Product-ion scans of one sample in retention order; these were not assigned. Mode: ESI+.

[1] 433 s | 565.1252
180.0767/101; 257.0925/350; 275.1138/96; 290.1382/209; 291.1435/103; 415.1456/159; 475.1111/343; 476.1122/104; 489.1296/284; 565.1236/1000

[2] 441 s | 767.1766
168.0093/92; 277.9348/57; 318.9935/50; 363.9741/332; 365.9710/149; 395.9641/56; 508.9936/1000; 509.9972/198; 510.9916/524; 511.9929/61

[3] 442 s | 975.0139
264.9889/1000; 265.9913/93; 266.9867/460; 341.9918/53; 487.0109/992; 488.0142/226; 489.0092/530; 490.0118/95; 973.0131/67; 975.0106/96

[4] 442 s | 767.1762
168.0089/118; 277.9343/50; 318.9942/65; 363.9736/367; 364.9750/63; 365.9708/177; 508.9924/1000; 509.9959/238; 510.9911/568; 511.9937/66

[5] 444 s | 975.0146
264.9888/1000; 265.9915/103; 266.9868/466; 341.9911/50; 487.0111/957; 488.0140/224; 489.0092/532; 490.0128/92; 973.0140/72; 975.0118/106

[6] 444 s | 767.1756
168.0096/92; 318.9937/75; 363.9734/343; 364.9761/55; 365.9714/180; 395.9656/61; 508.9930/1000; 509.9956/255; 510.9909/592; 511.9930/90

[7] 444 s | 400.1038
139.0218/37; 181.0324/85; 186.0914/1000; 187.0939/135; 215.0197/223; 398.2901/49

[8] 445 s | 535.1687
197.0273/197; 199.0249/131; 230.0065/293; 245.0301/649; 279.1570/1000; 280.1600/110; 281.1723/105; 291.1454/874; 292.1480/134; 535.1667/421

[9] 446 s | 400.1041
112.0765/33; 167.0168/44; 181.0318/102; 186.0912/1000; 187.0944/97; 215.0194/153; 398.2916/52; 400.1040/38

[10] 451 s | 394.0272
102.0547/138; 199.0247/196; 211.9952/104; 227.0172/99; 245.9843/64; 259.9872/84; 261.0081/166; 275.0099/64; 290.0339/120; 394.0269/1000

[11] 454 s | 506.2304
153.0653/193; 166.0502/368; 184.0604/255; 196.1082/455; 209.0921/1000; 226.1189/226; 236.1398/340; 254.1145/224; 282.1452/447; 291.1452/156

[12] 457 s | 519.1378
123.0668/292; 180.9953/242; 181.0858/318; 201.0041/892; 202.0062/106; 291.1453/1000; 292.1488/159; 317.0525/322; 517.1551/256; 519.1351/874

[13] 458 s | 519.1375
123.0667/368; 180.9953/238; 181.0860/181; 201.0039/859; 261.0995/104; 291.1453/1000; 292.1496/150; 317.0530/179; 517.1573/118; 519.1370/908

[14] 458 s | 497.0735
172.0428/1000; 173.0457/83; 199.0252/364; 211.9963/134; 227.0198/303; 245.9830/128; 261.0069/608; 277.9562/133; 292.9796/181; 497.0722/675

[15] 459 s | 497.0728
104.0526/72; 172.0426/1000; 199.0245/307; 211.9964/120; 227.0195/275; 245.9843/96; 261.0069/598; 277.9558/136; 292.9796/173; 497.0715/620

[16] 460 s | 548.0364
88.0217/378; 134.0272/1000; 199.0246/274; 215.0191/486; 261.0070/484; 291.1455/907; 455.1366/442; 487.1095/356; 501.0716/556; 531.1182/358

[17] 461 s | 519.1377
123.0664/329; 180.9955/228; 181.0861/109; 201.0038/862; 228.9987/94; 261.0984/102; 291.1452/1000; 292.1473/125; 295.1153/328; 519.1365/866

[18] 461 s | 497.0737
172.0428/1000; 199.0248/316; 211.9967/89; 227.0195/301; 245.9842/88; 261.0072/609; 263.0043/75; 277.9569/78; 292.9801/199; 497.0707/646

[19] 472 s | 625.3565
209.0785/95; 295.1151/1000; 295.2268/32; 296.1184/134; 353.2298/395; 354.2334/56; 623.0299/39

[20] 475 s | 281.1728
91.0541/147; 103.0542/45; 105.0710/86; 107.0851/46; 120.0807/78; 133.0657/48; 134.0956/45; 169.0852/114; 279.1565/91; 281.1720/1000

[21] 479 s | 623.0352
295.1152/973; 331.9533/251; 351.2145/272; 353.2303/486; 393.9712/268; 475.9931/264; 477.9883/280; 540.0051/696; 558.0170/254; 623.0312/1000

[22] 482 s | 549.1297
230.9970/202; 359.1354/56; 441.1056/63; 455.1369/67; 469.0993/96; 473.0789/81; 487.1104/62; 501.0718/177; 531.1194/128; 549.1287/1000

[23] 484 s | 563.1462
181.0860/999; 182.0892/74; 232.0973/162; 295.1147/39; 300.0300/134; 363.0406/803; 364.0438/127; 365.0367/84; 531.1188/105; 563.1446/1000

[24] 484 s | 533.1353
279.1568/45; 457.0836/59; 485.1306/88; 503.0896/204; 504.0919/84; 517.1022/71; 533.1331/1000

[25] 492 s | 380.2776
166.0833/111; 380.2766/1000

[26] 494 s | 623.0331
281.1003/218; 331.9554/280; 367.1365/1000; 393.9709/285; 413.9761/213; 455.9875/207; 477.9903/317; 540.0052/615; 558.0157/238; 623.0318/742

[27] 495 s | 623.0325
281.1003/316; 367.1364/882; 393.9700/406; 413.9794/235; 455.9894/223; 475.9920/319; 477.9902/505; 540.0058/626; 558.0173/292; 623.0326/1000

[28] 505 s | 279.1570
107.0863/34; 111.0051/43; 144.0813/52; 149.0246/37; 183.0927/48; 199.0882/57; 277.1357/180; 277.2161/107; 279.1570/1000

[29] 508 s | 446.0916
186.0914/1000; 187.0950/155; 199.0240/337; 211.9969/157; 213.0039/65; 227.0198/200; 245.9830/128; 261.0067/423; 262.0114/51; 446.0895/119

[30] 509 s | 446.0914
186.0914/1000; 187.0947/132; 199.0249/294; 211.9960/191; 227.0198/182; 245.9844/101; 261.0074/519; 262.0102/59; 263.0019/45; 446.0922/132

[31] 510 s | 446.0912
186.0912/1000; 187.0941/109; 199.0248/291; 211.9956/179; 213.0026/62; 227.0200/216; 245.9843/151; 261.0078/486; 263.0050/63; 446.0901/123

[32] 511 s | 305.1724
305.1721/1000

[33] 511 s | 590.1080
76.0755/409; 168.0110/164; 305.1726/1000; 306.1755/177; 307.1877/432; 326.0264/135; 552.5739/194; 581.1022/223; 581.6020/172; 590.1061/357

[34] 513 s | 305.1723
83.0489/19; 305.1723/1000

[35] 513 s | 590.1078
76.0755/424; 168.0113/135; 305.1730/1000; 306.1764/176; 307.1874/338; 326.0262/124; 552.5734/151; 581.1019/203; 581.6022/121; 590.1068/221

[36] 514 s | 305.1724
83.0493/20; 305.1724/1000

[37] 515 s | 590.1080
76.0754/153; 305.1724/1000; 306.1752/140; 307.1869/275; 309.1302/142; 326.0264/50; 552.5731/79; 581.1002/90; 582.0978/54; 590.1074/106

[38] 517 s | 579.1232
181.0859/85; 309.1315/93; 363.0394/49; 499.1472/187; 500.1487/61; 517.1029/800; 518.1049/226; 519.1021/113; 532.1265/60; 579.1209/1000

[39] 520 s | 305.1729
83.0493/72; 101.0602/29; 305.1718/1000

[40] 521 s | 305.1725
83.0489/51; 101.0591/25; 305.1720/1000

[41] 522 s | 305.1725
83.0491/23; 305.1726/1000

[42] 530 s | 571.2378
185.1080/104; 195.0630/180; 209.0779/113; 213.0736/112; 281.0992/217; 295.1156/260; 299.1103/142; 309.1295/64; 381.1519/162; 571.2357/1000

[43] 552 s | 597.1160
76.0757/1000; 168.0115/354; 186.0220/213; 308.0159/195; 326.0274/277; 559.5796/416; 560.0833/235; 588.1089/353; 588.6100/218; 597.1141/589

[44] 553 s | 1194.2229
1086.1262/70; 1087.1243/32; 1118.1520/54; 1143.1849/53; 1144.1866/30; 1161.1947/145; 1162.1963/88; 1163.1930/54; 1175.2067/47; 1194.2239/1000

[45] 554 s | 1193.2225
1086.1282/47; 1087.1366/27; 1118.1584/34; 1119.1548/26; 1143.1871/35; 1161.1934/94; 1162.1987/55; 1163.1980/41; 1175.2157/36; 1193.2211/1000

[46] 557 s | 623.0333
331.9539/157; 393.9716/275; 413.9779/161; 455.9879/244; 475.9938/238; 477.9914/232; 540.0074/549; 558.0161/184; 621.4180/714; 623.0319/1000

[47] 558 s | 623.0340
331.9552/302; 393.9710/491; 415.9708/250; 455.9873/277; 475.9932/271; 477.9895/461; 540.0071/778; 558.0167/290; 621.4179/801; 623.0314/1000

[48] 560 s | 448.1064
133.0642/70; 199.0251/369; 211.9965/165; 213.0027/60; 214.0112/50; 227.0202/234; 245.9842/114; 261.0072/1000; 262.0108/107; 263.0031/78

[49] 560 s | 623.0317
331.9538/189; 393.9709/332; 413.9765/197; 415.9724/181; 455.9871/228; 475.9943/250; 477.9897/335; 540.0065/640; 621.4182/739; 623.0302/1000

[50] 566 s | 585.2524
76.0752/147; 195.0626/102; 209.0789/204; 227.0885/99; 295.1154/283; 299.1093/90; 309.1320/106; 313.1250/87; 541.0786/100; 585.2515/1000

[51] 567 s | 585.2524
76.0757/162; 195.0622/116; 209.0790/201; 227.0896/89; 295.1154/303; 309.1306/127; 313.1259/104; 381.1518/96; 541.0781/96; 585.2503/1000

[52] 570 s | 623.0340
331.9541/250; 393.9691/342; 413.9777/274; 415.9719/243; 455.9883/283; 475.9938/338; 477.9919/409; 540.0061/731; 558.0160/327; 623.0315/1000

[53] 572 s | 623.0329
331.9541/261; 351.9594/240; 393.9721/395; 413.9765/237; 455.9882/223; 475.9951/245; 477.9904/529; 540.0052/836; 558.0174/293; 623.0322/1000

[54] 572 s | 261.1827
261.1464/212; 261.1822/1000

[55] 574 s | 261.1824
261.1454/132; 261.1821/1000

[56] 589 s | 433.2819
133.0645/126; 137.0456/1000; 138.0482/70; 415.2688/74; 433.2794/441

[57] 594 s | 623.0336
331.9530/238; 393.9703/385; 413.9766/240; 415.9730/188; 455.9881/266; 475.9947/299; 477.9903/332; 540.0068/708; 558.0166/314; 623.0313/1000

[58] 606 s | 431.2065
119.0851/124; 133.0646/1000; 134.0683/93; 135.0808/50; 146.0270/63; 151.0751/55; 174.0389/60; 279.1222/53; 297.1324/91; 429.0974/111

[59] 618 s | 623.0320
331.9544/326; 351.9596/251; 393.9705/500; 413.9759/334; 455.9880/360; 475.9926/322; 477.9905/509; 540.0059/849; 558.0166/390; 623.0299/1000

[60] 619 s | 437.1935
285.2425/108; 437.1933/1000

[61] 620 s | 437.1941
285.2427/107; 303.1213/26; 437.1923/1000

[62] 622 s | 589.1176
76.0754/1000; 166.0323/804; 184.0425/466; 239.0850/571; 350.0639/292; 368.0739/347; 551.5836/453; 552.0837/350; 580.1113/370; 589.1166/530

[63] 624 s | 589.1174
76.0755/1000; 166.0320/904; 184.0428/491; 239.0849/733; 350.0624/269; 368.0742/343; 551.5817/480; 580.1113/329; 580.6129/276; 589.1156/571

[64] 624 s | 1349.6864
466.2890/49; 1349.6844/1000

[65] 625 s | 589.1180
76.0755/1000; 166.0319/896; 168.0113/294; 184.0427/454; 239.0848/645; 368.0731/344; 551.5814/481; 552.0833/291; 580.1106/313; 589.1163/514

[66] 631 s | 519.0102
199.0243/297; 211.9960/174; 213.0033/55; 227.0191/207; 245.9837/102; 261.0070/1000; 262.0096/117; 263.0028/82; 409.9757/92; 471.0038/117

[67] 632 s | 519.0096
199.0246/256; 211.9965/112; 227.0191/200; 245.9840/110; 261.0072/1000; 262.0102/130; 263.0034/88; 378.0056/49; 409.9768/100; 471.0052/130

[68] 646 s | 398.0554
171.0293/61; 199.0246/385; 200.0276/42; 211.9961/296; 213.0011/94; 227.0202/220; 245.9845/142; 261.0068/1000; 262.0104/128; 263.0046/92

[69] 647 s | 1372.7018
1371.6975/1000; 1372.2046/46; 1372.7004/905

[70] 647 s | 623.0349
331.9543/237; 393.9702/436; 413.9745/236; 415.9740/201; 455.9870/254; 475.9955/341; 477.9891/415; 540.0060/721; 558.0146/293; 623.0314/1000

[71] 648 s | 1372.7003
1371.6959/1000; 1372.1975/54; 1372.6990/859; 1373.1952/24

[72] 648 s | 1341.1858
1309.6699/1000; 1310.6721/755; 1311.6760/315; 1312.6838/92; 1341.1852/52

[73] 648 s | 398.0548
199.0244/394; 200.0280/53; 211.9960/231; 213.0024/46; 214.0103/45; 227.0192/230; 245.9840/164; 261.0072/1000; 262.0100/149; 263.0038/63

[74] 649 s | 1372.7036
1371.6965/1000; 1372.1968/38; 1372.6996/877; 1373.1991/26

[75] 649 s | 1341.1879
1309.6711/1000; 1310.6737/834; 1311.6796/338; 1312.6794/98; 1341.1871/60

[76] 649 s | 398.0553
199.0240/384; 200.0285/44; 211.9958/253; 213.0022/71; 214.0117/64; 227.0189/220; 245.9836/195; 261.0070/1000; 262.0089/136; 263.0034/95

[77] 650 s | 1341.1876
1309.6714/1000; 1310.6737/784; 1311.6814/316; 1312.6818/98; 1341.1888/64

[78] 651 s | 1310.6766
1309.6726/1000; 1310.6742/809

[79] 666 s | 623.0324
331.9527/226; 351.9612/222; 393.9695/420; 413.9769/228; 455.9879/282; 475.9962/322; 477.9886/415; 540.0054/858; 558.0180/240; 623.0306/1000

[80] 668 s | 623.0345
331.9536/188; 393.9715/325; 413.9752/185; 415.9738/213; 455.9869/305; 475.9932/270; 477.9885/417; 540.0058/774; 558.0151/281; 623.0308/1000

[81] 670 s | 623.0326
331.9535/240; 393.9707/480; 413.9767/215; 415.9718/194; 455.9870/289; 475.9954/364; 477.9918/386; 540.0065/758; 558.0159/385; 623.0322/1000

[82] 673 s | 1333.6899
1332.6869/1000; 1333.6896/831

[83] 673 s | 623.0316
331.9526/227; 393.9720/304; 413.9773/150; 415.9727/197; 455.9871/292; 475.9933/229; 477.9900/367; 540.0063/669; 558.0178/288; 623.0320/1000

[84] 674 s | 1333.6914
1332.6868/1000; 1333.1908/18; 1333.6907/884

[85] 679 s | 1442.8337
846.4656/16; 1082.6155/17; 1195.7018/33; 1196.6967/22; 1381.7837/37; 1382.7830/25; 1442.8322/1000

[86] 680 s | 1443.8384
1195.7061/41; 1196.7091/28; 1381.7874/31; 1382.7832/38; 1443.8389/1000

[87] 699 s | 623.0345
331.9533/292; 393.9713/466; 413.9783/231; 415.9724/237; 455.9886/293; 475.9948/306; 477.9897/442; 540.0061/769; 558.0176/272; 623.0317/1000

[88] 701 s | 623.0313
331.9546/203; 351.9594/181; 393.9727/362; 413.9783/260; 455.9881/289; 475.9967/269; 477.9891/464; 540.0065/711; 558.0164/385; 623.0319/1000

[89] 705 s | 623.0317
289.9435/214; 331.9548/214; 393.9705/339; 413.9760/207; 415.9719/204; 475.9936/279; 477.9893/396; 540.0060/744; 558.0174/275; 623.0308/1000

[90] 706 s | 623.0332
331.9532/250; 393.9711/316; 413.9759/250; 415.9720/231; 455.9879/269; 475.9930/257; 477.9889/347; 540.0059/739; 558.0162/285; 623.0309/1000

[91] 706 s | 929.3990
159.0921/30; 281.1009/50; 295.1149/49; 381.1524/56; 467.1913/52; 929.3985/1000

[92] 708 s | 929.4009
281.1002/42; 295.1155/61; 381.1542/59; 467.1934/73; 929.3961/1000

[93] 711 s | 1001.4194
281.1006/36; 367.1363/45; 381.1515/32; 453.1714/30; 467.1914/26; 471.1853/25; 539.2077/21; 553.2239/44; 639.2626/22; 1001.4176/1000

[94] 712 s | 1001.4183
281.1005/36; 367.1342/32; 381.1524/18; 453.1743/29; 467.1882/27; 539.2148/22; 553.2258/36; 639.2621/26; 915.3827/17; 1001.4171/1000

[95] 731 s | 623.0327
331.9550/244; 351.9607/223; 393.9705/384; 415.9738/227; 455.9870/262; 475.9916/341; 477.9890/417; 540.0048/880; 558.0175/316; 623.0319/1000

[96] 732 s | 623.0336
289.9435/213; 331.9521/265; 393.9696/353; 415.9740/199; 455.9861/246; 475.9947/249; 477.9881/387; 540.0064/714; 558.0179/284; 623.0305/1000

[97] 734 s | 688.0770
100.0212/958; 133.0854/114; 190.0318/161; 279.0613/841; 280.0662/142; 509.0346/213; 688.0755/1000

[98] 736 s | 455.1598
119.0848/86; 135.0806/49; 455.1591/1000

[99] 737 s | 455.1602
107.0853/38; 119.0849/86; 135.0802/52; 455.1594/1000

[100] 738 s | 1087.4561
639.2631/18; 1087.4553/1000

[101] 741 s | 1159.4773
367.1361/9; 453.1718/13; 539.2115/18; 557.2184/11; 625.2458/16; 711.2845/15; 1159.4756/1000

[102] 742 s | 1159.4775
367.1370/8; 453.1706/9; 557.2214/10; 625.2487/15; 643.2554/8; 711.2844/11; 797.3185/9; 1159.4764/1000

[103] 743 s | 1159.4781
1159.4764/1000

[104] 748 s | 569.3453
291.1932/437; 292.1971/68; 301.1407/1000; 302.1450/151; 437.2073/74

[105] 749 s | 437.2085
195.0122/259; 204.0175/170; 204.9813/180; 261.0431/357; 279.0540/286; 279.1067/206; 297.0648/330; 298.1313/275; 307.1377/662; 437.2083/1000

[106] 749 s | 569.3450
291.1926/503; 292.1966/76; 301.1406/1000; 302.1442/154; 437.2080/101; 437.7086/30

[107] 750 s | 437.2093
195.0136/283; 204.0185/170; 204.9818/189; 261.0437/303; 279.0552/255; 279.1066/225; 297.0648/290; 298.1328/296; 307.1384/575; 437.2081/1000

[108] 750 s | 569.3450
291.1931/469; 292.1961/62; 301.1406/1000; 302.1442/142; 437.2085/94; 437.7095/30

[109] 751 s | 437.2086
195.0130/290; 204.9807/294; 217.0541/209; 222.9909/220; 261.0439/452; 279.0540/361; 297.0645/336; 298.1315/320; 307.1378/599; 437.2071/1000

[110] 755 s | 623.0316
331.9538/262; 345.2401/607; 393.9704/485; 413.9763/314; 455.9862/305; 475.9940/341; 477.9898/384; 540.0086/859; 558.0161/324; 623.0327/1000

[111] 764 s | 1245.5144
1245.5148/1000

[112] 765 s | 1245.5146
1245.5127/1000

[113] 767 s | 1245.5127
1245.5126/1000

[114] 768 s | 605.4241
301.1429/165; 302.1472/41; 605.4235/1000

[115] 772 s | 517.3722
499.3654/119; 500.3664/46; 517.3705/1000

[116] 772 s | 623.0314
331.9542/246; 393.9705/441; 413.9777/248; 415.9734/184; 455.9878/291; 475.9935/315; 477.9887/373; 540.0061/758; 558.0148/271; 623.0313/1000

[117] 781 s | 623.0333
323.2559/465; 325.2343/366; 331.9544/291; 393.9705/465; 455.9882/251; 475.9921/267; 477.9885/376; 540.0061/716; 558.0189/251; 623.0323/1000

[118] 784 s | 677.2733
281.0990/132; 299.1095/71; 367.1363/113; 385.1454/52; 453.1738/70; 539.2104/59; 674.7629/98; 677.2695/1000

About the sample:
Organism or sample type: Burkholderia cenocepacia
Instrument: impact II
Genotype: hmgA mutant (pyomelanin-producing)
Method: positive mode, impact II
Strain: K56-2
Medium: synthetic CF sputum medium (SCFM2)
Study: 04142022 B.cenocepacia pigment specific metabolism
